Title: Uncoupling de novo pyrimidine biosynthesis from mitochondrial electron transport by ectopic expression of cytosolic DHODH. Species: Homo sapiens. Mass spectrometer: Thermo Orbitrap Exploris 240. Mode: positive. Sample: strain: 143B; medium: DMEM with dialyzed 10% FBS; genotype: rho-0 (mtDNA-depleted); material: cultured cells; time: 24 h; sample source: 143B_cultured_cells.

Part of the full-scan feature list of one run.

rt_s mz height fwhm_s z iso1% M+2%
563 586.995 7.5e4 7 - - -
563 473.040 6.4e4 5 - - -
564 437.081 4.2e5 6 1 13 -
564 226.180 2.0e5 110 - - -
564 212.099 2.0e5 7 - - -
564 777.419 1.8e5 5 - - -
564 333.058 1.5e5 8 - - -
564 396.979 1.5e5 9 - - -
564 365.106 1.3e5 23 - - -
564 681.213 1.3e5 8 - - -
564 374.997 1.3e5 9 - - -
564 768.033 1.2e5 8 - - -
564 681.356 9.8e4 19 - - -
564 343.040 9.5e4 10 - - -
564 177.055 9.1e4 12 - - -
564 351.069 8.0e4 7 - - -
564 410.951 6.6e4 12 - - -
564 790.017 6.4e4 5 - - -
565 621.444 3.1e5 21 - - -
565 621.319 2.9e5 23 - - -
565 459.062 1.1e5 7 - - -
565 122.071 8.2e4 22 - - -
566 225.016 4.6e5 8 - - -
566 243.026 3.4e5 8 - - -
566 481.045 1.2e5 7 - - -
566 267.108 1.0e5 23 - - -
566 98.984 8.5e4 8 - - -
566 373.051 7.8e4 9 - - -
567 261.037 3.6e5 8 - - -
567 278.064 2.1e5 8 - - -
567 207.005 1.6e5 9 - - -
567 127.039 1.6e5 8 - - -
567 521.067 1.1e5 6 - - -
567 543.049 1.1e5 6 - - -
567 458.983 9.8e4 8 - - -
568 437.001 9.9e4 8 - - -
568 306.095 8.2e4 7 - - -
568 621.945 7.3e4 13 - - -
568 298.993 7.3e4 6 - - -
568 596.062 6.2e4 7 - - -
568 764.163 5.6e4 8 - - -
569 305.098 5.2e5 9 1 12 -
569 350.156 2.4e5 8 - - -
569 305.001 1.2e5 8 - - -
569 299.085 7.6e4 7 - - -
569 290.146 6.0e4 11 - - -
569 710.794 5.7e4 15 - - -
570 327.080 2.4e5 9 - - -
570 402.978 1.5e5 7 - - -
571 382.866 3.1e5 6 - - -
571 360.884 1.1e5 8 - - -
572 397.165 7.7e5 19 1 18 4
572 142.948 6.0e5 25 - - -
572 240.925 1.7e5 19 - - -
573 338.886 8.2e4 29 - - -
573 354.867 6.2e4 26 - - -
573 452.844 5.7e4 15 - - -
575 715.312 8.7e4 7 - - -
575 300.892 8.0e4 27 - - -
575 298.097 7.5e4 20 - - -
575 278.881 7.1e4 24 - - -
576 857.872 8.8e4 10 - - -
576 318.912 8.2e4 27 - - -
577 275.935 9.8e4 29 - - -
578 340.081 1.0e5 8 - - -
578 330.073 9.9e4 38 - - -
578 744.772 6.0e4 5 - - -
579 194.085 1.0e6 4 - - -
579 380.858 9.9e4 24 - - -
579 660.134 7.4e4 25 - - -
580 238.038 1.0e5 10 - - -
580 635.142 6.1e4 10 - - -
580 613.160 2.3e5 10 1 23 -
580 746.099 1.8e5 9 1 18 -
580 669.079 1.6e5 10 1 25 44
580 218.984 1.3e5 35 - - -
580 768.081 5.6e4 8 - - -
581 779.246 2.2e5 41 - - -
581 842.286 6.5e4 4 - - -
581 833.208 6.0e4 7 - - -
582 262.907 8.8e5 9 - - -
582 164.930 5.3e5 8 - - -
582 382.866 3.8e5 4 - - -
582 284.889 2.6e5 4 - - -
582 186.912 2.4e5 6 - - -
582 146.165 2.3e5 14 - - -
582 830.675 5.8e4 10 - - -
582 220.926 5.7e4 88 - - -
583 714.476 7.2e5 50 - - -
583 659.671 1.5e5 37 - - -
583 659.980 1.3e5 7 - - -
583 203.007 1.0e5 29 - - -
583 62.060 7.1e4 70 - - -
583 612.910 6.3e4 14 - - -
584 194.085 1.1e6 13 - - -
584 660.057 9.9e4 20 - - -
584 711.057 6.2e4 21 - - -
585 779.884 3.4e5 54 - - -
585 857.671 2.0e5 8 - - -
586 779.793 4.5e5 57 - - -
